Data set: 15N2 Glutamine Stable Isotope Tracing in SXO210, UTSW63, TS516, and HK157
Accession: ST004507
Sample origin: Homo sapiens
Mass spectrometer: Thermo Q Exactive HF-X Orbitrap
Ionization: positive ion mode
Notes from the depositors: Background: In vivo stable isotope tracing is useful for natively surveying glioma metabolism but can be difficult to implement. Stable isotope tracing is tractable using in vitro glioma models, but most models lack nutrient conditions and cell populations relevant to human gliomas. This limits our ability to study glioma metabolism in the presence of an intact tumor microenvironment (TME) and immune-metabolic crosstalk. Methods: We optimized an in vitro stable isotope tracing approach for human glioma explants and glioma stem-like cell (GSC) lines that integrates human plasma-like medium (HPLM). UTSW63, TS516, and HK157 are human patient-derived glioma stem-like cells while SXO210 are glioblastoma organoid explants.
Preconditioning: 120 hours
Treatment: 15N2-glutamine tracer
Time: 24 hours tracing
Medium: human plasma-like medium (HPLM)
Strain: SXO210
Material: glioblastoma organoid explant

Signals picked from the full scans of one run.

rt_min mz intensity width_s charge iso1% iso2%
3.41 287.233 2.8e5 17 - - -
3.41 304.400 2.7e5 17 - - -
3.41 97.076 2.6e5 30 - - -
3.41 774.600 2.3e5 16 - - -
3.41 402.212 2.0e5 7 - - -
3.41 143.081 1.9e5 27 - - -
3.41 284.222 1.8e5 15 - - -
3.41 546.399 1.8e5 59 - - -
3.41 748.527 1.8e5 11 - - -
3.41 336.193 1.8e5 37 - - -
3.41 514.394 1.7e5 41 - - -
3.41 382.316 1.5e5 31 - - -
3.41 770.565 1.4e5 14 - - -
3.41 814.631 1.4e5 11 - - -
3.41 577.519 1.3e5 26 - - -
3.41 660.488 1.3e5 23 - - -
3.41 298.185 1.2e5 13 - - -
3.41 179.064 1.2e5 10 - - -
3.41 775.544 1.2e5 6 - - -
3.41 344.227 1.0e5 19 - - -
3.41 454.373 9.5e4 14 - - -
3.41 300.180 8.3e4 9 - - -
3.43 272.294 3.0e5 29 - - -
3.43 438.378 1.4e5 15 - - -
3.43 468.389 7.8e4 14 - - -
3.45 139.988 1.5e5 23 - - -
3.45 150.077 1.3e5 22 - - -
3.45 728.558 1.2e5 16 - - -
3.45 887.563 8.5e4 9 - - -
3.45 424.362 7.1e4 13 - - -
3.45 371.297 6.4e4 9 - - -
3.47 399.329 1.3e5 29 - - -
3.49 430.379 3.9e5 29 1 30 -
3.49 193.002 3.4e5 22 - - -
3.49 122.096 3.2e5 45 - - -
3.49 350.333 2.7e5 30 - - -
3.49 209.013 2.2e5 29 - - -
3.49 310.201 2.1e5 44 - - -
3.49 207.134 1.9e5 9 - - -
3.49 779.577 1.8e5 19 - - -
3.49 155.154 1.7e5 23 - - -
3.49 470.368 1.7e5 57 - - -
3.49 239.149 1.6e5 30 - - -
3.49 655.565 1.4e5 18 - - -
3.49 558.421 1.1e5 11 - - -
3.49 160.097 9.9e4 7 - - -
3.49 244.263 9.0e4 8 - - -
3.49 394.352 7.8e4 5 - - -
3.50 230.140 1.7e6 62 - - -
3.50 279.093 1.7e5 43 - - -
3.50 355.070 1.2e5 15 - - -
3.50 455.391 1.1e5 14 - - -
3.50 125.107 7.5e4 8 - - -
3.50 119.085 7.1e4 9 - - -
3.52 207.017 4.5e5 31 - - -
3.52 123.079 1.5e5 42 - - -
3.52 227.136 1.4e5 13 - - -
3.54 194.997 1.3e5 54 - - -
3.54 167.100 1.2e5 7 - - -
3.56 335.279 1.3e5 23 - - -
3.56 89.071 7.5e4 8 - - -
3.58 112.896 2.7e5 16 - - -
3.58 256.263 8.6e4 8 - - -
3.58 354.409 8.5e4 11 - - -
3.60 91.054 5.5e5 6 - - -
3.60 213.107 1.6e5 39 - - -
3.60 445.371 1.5e5 11 - - -
3.60 426.342 1.4e5 27 - - -
3.60 744.553 1.2e5 22 - - -
3.60 300.201 9.3e4 16 - - -
3.62 227.061 4.7e5 7 2 34 -
3.62 164.092 3.8e5 22 - - -
3.62 136.062 2.7e5 18 - - -
3.62 616.462 1.9e5 22 - - -
3.62 766.537 1.7e5 17 - - -
3.62 725.530 1.6e5 10 - - -
3.62 89.079 1.5e5 41 - - -
3.62 126.074 1.4e5 18 - - -
3.62 212.039 1.3e5 21 - - -
3.62 131.081 1.1e5 11 - - -
3.62 266.173 1.1e5 9 - - -
3.62 425.344 1.0e5 11 - - -
3.62 772.621 9.6e4 9 - - -
3.64 361.276 2.7e5 10 - - -
3.64 482.404 1.4e5 24 - - -
3.66 227.116 9.7e5 14 - - -
3.66 244.190 3.4e5 15 - - -
3.66 458.347 2.7e5 33 - - -
3.66 248.138 2.3e5 21 - - -
3.66 208.169 2.0e5 16 - - -
3.66 214.099 1.7e5 13 - - -
3.66 382.166 1.5e5 11 - - -
3.66 81.070 1.4e5 65 - - -
3.66 363.289 1.1e5 8 - - -
3.66 440.313 1.1e5 9 - - -
3.66 352.305 1.1e5 24 - - -
3.68 87.044 3.8e5 18 - - -
3.68 482.323 3.4e5 17 - - -
3.68 453.220 2.5e5 9 - - -
3.68 212.102 2.0e5 10 - - -
